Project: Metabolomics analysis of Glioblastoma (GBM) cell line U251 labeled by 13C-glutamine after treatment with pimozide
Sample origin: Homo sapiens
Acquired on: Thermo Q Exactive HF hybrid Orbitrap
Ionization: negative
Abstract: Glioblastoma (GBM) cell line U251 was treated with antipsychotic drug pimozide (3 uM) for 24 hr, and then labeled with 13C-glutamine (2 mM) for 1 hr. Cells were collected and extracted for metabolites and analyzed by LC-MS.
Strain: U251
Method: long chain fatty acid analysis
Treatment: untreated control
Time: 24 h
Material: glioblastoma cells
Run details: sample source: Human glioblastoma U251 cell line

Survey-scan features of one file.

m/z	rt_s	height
375.133	681	6.6e4
631.030	681	6.3e4
322.124	681	3.1e5
623.309	681	1.3e5
285.244	681	7.6e4
537.016	681	7.4e4
753.393	681	6.3e4
593.036	681	6.1e4
683.034	681	9.2e4
695.034	681	7.7e4
192.404	681	7.5e4
206.299	681	7.2e4
401.004	681	6.1e4
371.281	681	8.8e4
384.276	682	1.1e5
423.008	682	7.7e4
693.034	682	6.9e4
630.379	682	4.1e5
648.392	682	2.0e5
349.012	682	6.4e4
504.309	682	6.3e4
441.323	682	7.8e4
298.037	682	7.5e4
519.025	682	7.3e4
649.393	682	7.4e4
314.242	682	1.2e5
561.034	682	6.1e4
509.333	683	2.6e5
399.275	683	6.5e4
523.349	683	2.2e5
466.294	683	3.9e5
662.407	683	1.8e5
294.244	683	1.3e5
354.265	683	6.7e4
340.250	683	1.1e5
475.175	684	6.6e4
551.344	684	2.4e5
612.388	684	8.2e4
461.160	684	6.6e4
537.328	684	2.7e5
293.212	684	1.7e5
610.421	684	1.3e5
337.203	684	6.5e4
598.373	684	1.2e5
739.415	684	1.2e5
321.222	684	7.6e4
397.224	684	2.5e5
340.164	684	6.1e4
645.307	684	7.5e4
725.398	684	9.5e4
432.370	685	8.3e4
398.227	685	6.2e4
383.208	685	2.0e5
418.354	685	1.2e5
267.197	685	1.8e5
581.365	685	1.8e5
528.273	686	3.7e5
283.228	686	2.1e5
592.363	686	8.8e4
721.231	686	7.8e4
529.275	686	1.2e5
554.345	686	3.1e5
328.183	686	1.6e5
689.294	686	9.6e4
568.359	687	2.3e5
703.310	687	1.2e5
356.281	687	8.9e4
342.266	687	1.3e5
481.300	687	3.9e5
552.311	687	2.5e5
225.177	687	7.7e4
561.271	687	7.4e4
516.309	687	9.0e4
509.280	687	1.1e5
425.110	688	1.8e5
388.156	688	7.8e4
433.204	688	9.1e4
408.191	688	6.3e4
481.338	688	6.1e4
552.269	688	1.9e5
386.177	688	1.3e5
404.151	688	9.4e4
464.315	688	8.1e4
687.350	688	1.4e5
319.228	688	1.4e5
410.162	688	6.4e4
651.377	689	1.6e5
328.232	689	4.1e5
383.293	689	2.2e5
466.347	689	2.0e5
673.360	689	8.6e4
693.032	689	7.2e4
731.515	689	6.9e4
695.032	689	6.8e4
407.189	689	2.4e5
386.237	689	1.8e5
391.307	689	1.7e5
615.317	689	1.0e5
542.289	689	8.3e4
426.112	689	6.8e4
204.944	689	6.8e4
405.322	689	9.7e4
308.573	689	6.5e4
694.431	689	6.5e4
377.291	689	1.7e5
236.971	689	6.3e4
728.437	689	1.8e5
742.454	689	1.2e5
585.305	689	9.2e4
285.244	689	7.7e4
708.449	690	9.4e4
448.328	690	6.8e4
654.380	690	6.9e4
640.364	690	7.9e4
255.197	690	3.1e5
609.307	690	1.5e5
459.230	690	1.0e5
519.127	690	6.9e4
504.309	691	1.6e5
605.006	691	6.6e4
545.268	691	8.8e4
733.030	691	6.9e4
634.373	691	1.7e5
360.276	691	6.8e4
549.367	691	1.5e5
264.161	691	9.5e4
492.345	692	1.4e5
709.040	692	6.2e4
544.265	692	3.1e5
620.358	692	1.1e5
622.211	692	9.1e4
477.263	692	7.7e4
629.240	692	6.9e4
596.298	692	2.9e5
610.313	692	2.3e5
663.030	692	6.6e4
650.407	692	3.7e5
493.352	692	6.9e4
191.181	692	6.8e4
628.237	692	1.8e5
525.293	693	7.5e4
515.265	693	6.8e4
636.390	693	2.3e5
594.378	693	1.3e5
354.265	694	1.2e5
339.217	694	1.2e5
273.234	694	8.9e4
402.268	694	8.8e4
601.029	694	6.7e4
540.368	694	1.4e5
406.227	695	3.8e5
386.140	695	1.5e5
606.379	695	9.5e4
371.281	695	1.8e5
592.366	695	1.3e5
772.510	695	1.1e5
402.136	695	8.8e4
342.265	695	6.6e4
681.022	695	6.4e4
495.273	695	1.6e5
409.228	695	9.1e4
385.297	695	6.5e4
664.425	695	1.3e5
293.212	695	7.7e4
698.368	695	1.0e5
407.230	695	8.7e4
613.363	696	9.3e4
257.176	696	1.3e5
345.177	696	7.6e4
355.286	696	2.2e5
237.186	696	1.1e5
570.286	696	9.8e4
383.292	696	9.2e4
349.124	696	2.1e5
712.424	696	1.1e5
533.290	697	1.6e5
697.231	697	3.2e5
505.111	697	1.3e5
374.140	697	6.6e4
666.300	697	1.1e5
530.285	697	7.1e4
585.304	697	1.4e5
595.292	697	1.2e5
698.235	697	1.3e5
355.249	697	6.1e4
679.310	698	4.0e5
665.293	698	3.4e5
220.812	698	8.4e4
291.989	698	6.4e4
504.309	698	2.6e5
505.312	698	7.3e4
211.171	699	6.9e4
431.212	699	6.3e4
227.144	699	1.9e5
667.404	699	9.7e4
214.190	699	8.9e4
662.407	699	1.8e5
366.265	699	1.6e5
680.416	699	1.0e5
638.369	699	8.0e4
664.425	700	7.3e4
450.299	700	3.6e5
311.223	700	6.4e4
517.259	700	9.2e4
666.400	700	2.4e5
653.387	700	7.6e4
362.247	700	7.6e4
572.300	701	1.4e5
389.266	701	1.1e5
326.270	701	1.8e5
305.176	701	9.7e4
583.188	701	8.1e4
342.265	701	6.8e4
606.379	701	3.5e5
516.310	701	4.0e5
527.298	701	9.9e4
619.337	701	7.0e4
593.367	702	2.0e5
546.283	702	1.3e5
569.172	702	1.2e5
534.329	702	1.4e5
608.394	702	1.2e5
491.323	702	1.0e5
609.259	702	9.0e4
542.326	702	8.1e4
227.130	702	6.5e4
645.306	702	3.1e5
554.320	702	1.2e5
397.296	702	7.1e4
313.239	702	2.1e5
646.310	703	1.1e5
652.384	703	2.1e5
692.418	703	9.6e4
310.239	703	8.5e4
648.389	703	1.1e5
553.373	703	7.9e4
418.318	703	6.1e4
728.438	703	2.3e5
283.228	703	2.0e5
694.433	703	1.0e5
220.961	703	8.2e4
708.450	703	1.1e5
688.424	703	1.1e5
742.454	704	1.5e5
227.144	704	1.3e5
640.421	704	6.5e4
626.405	704	9.4e4
297.187	704	8.2e4
405.322	704	6.3e4
410.237	704	1.9e5
297.244	704	3.3e5
604.363	704	1.3e5
451.304	705	1.9e5
296.232	705	1.1e5
618.381	705	8.6e4
204.944	705	6.7e4
538.353	705	1.4e5
631.411	705	1.1e5
298.247	705	7.3e4
339.219	705	1.1e5
722.235	705	9.8e4
241.072	705	6.5e4
566.290	706	1.2e5
435.241	706	1.6e5
543.291	706	6.6e4
386.291	706	3.4e5
689.294	706	3.3e5
531.273	706	3.0e5
400.307	706	2.1e5
721.232	706	2.0e5
619.290	706	9.1e4
267.197	706	6.5e4
542.289	706	1.9e5
232.975	706	9.8e4
468.148	706	8.7e4
624.315	707	2.6e5
313.275	707	7.0e4
540.366	707	2.6e5
554.383	707	1.7e5
187.098	707	9.7e4
703.310	707	3.7e5
274.145	707	3.4e5
465.344	707	7.0e4
519.150	707	6.1e4
218.960	707	1.3e5
550.351	707	4.1e5
564.368	707	2.2e5
371.245	707	1.3e5
275.148	707	7.3e4
385.260	708	1.6e5
400.279	708	6.6e4
386.140	708	2.2e5
533.288	708	6.7e4
202.987	708	6.2e4
399.276	708	2.5e5
565.371	708	7.7e4
381.265	708	9.1e4
647.322	708	3.7e5
305.176	708	8.1e4
492.310	708	1.2e5
726.438	709	2.1e5
412.308	709	7.5e4
361.260	709	2.7e5
347.244	709	2.7e5
650.407	709	2.4e5
313.239	709	1.7e5
485.279	709	1.5e5
540.111	709	6.2e4
389.189	710	1.7e5
341.270	710	1.9e5
477.347	710	9.3e4
294.182	710	8.4e4
690.402	710	6.6e4
496.368	710	6.5e4
510.283	711	2.3e5
562.353	711	8.4e4
478.294	711	7.5e4
548.336	711	6.5e4
321.244	711	1.6e5
511.288	711	6.4e4
556.326	711	1.1e5
283.228	712	1.4e5
227.202	712	1.1e5
557.333	712	1.3e5
263.165	712	6.4e4
594.378	712	2.1e5
437.292	712	8.0e4
580.363	712	3.4e5
451.303	712	1.3e5
551.321	712	6.2e4
577.343	713	2.3e5
559.292	713	1.1e5
390.265	713	1.2e5
545.274	713	1.3e5
534.401	713	7.5e4
535.350	713	6.3e4
539.356	713	7.9e4
650.364	713	6.1e4
597.424	713	6.1e4
399.311	713	6.1e4
538.352	714	2.4e5
552.367	714	1.6e5
554.290	714	1.1e5
734.462	714	8.2e4
754.455	715	1.9e5
508.305	715	1.8e5
312.263	715	9.5e4
768.472	715	1.2e5
471.381	715	2.2e5
485.396	715	1.5e5
472.384	716	6.2e4
586.433	716	6.6e4
296.232	716	6.5e4
533.291	716	8.2e4
746.425	716	6.5e4
732.410	717	8.2e4
563.344	717	7.9e4
577.360	717	7.7e4
250.154	717	1.2e5
337.144	717	1.2e5
344.172	717	1.4e5
492.310	717	6.5e4
369.302	718	1.3e5
391.198	718	6.4e4
676.423	718	3.5e5
554.327	718	1.6e5
367.247	718	9.5e4
381.264	718	1.2e5
653.387	719	7.3e4
371.245	719	2.7e5
662.407	719	1.2e5
301.266	719	1.0e5
583.326	719	3.0e5
385.260	719	2.5e5
622.413	719	2.1e5
337.183	719	1.1e5
481.202	719	7.9e4
652.383	719	1.9e5
635.322	720	2.4e5
285.244	720	1.0e5
368.130	720	9.0e4
620.398	720	6.8e4
305.216	720	1.6e5
690.441	720	1.3e5
323.259	720	7.6e4
241.160	720	6.6e4
226.190	720	3.1e5
229.200	720	7.5e4
227.192	721	2.3e5
346.145	721	7.0e4
557.290	721	1.1e5
258.215	721	8.3e4
255.590	721	7.8e4
404.302	721	1.8e5
397.273	721	9.1e4
337.152	721	1.8e5
619.373	721	6.4e4
528.310	722	2.9e5
587.367	722	2.8e5
393.105	722	2.0e5
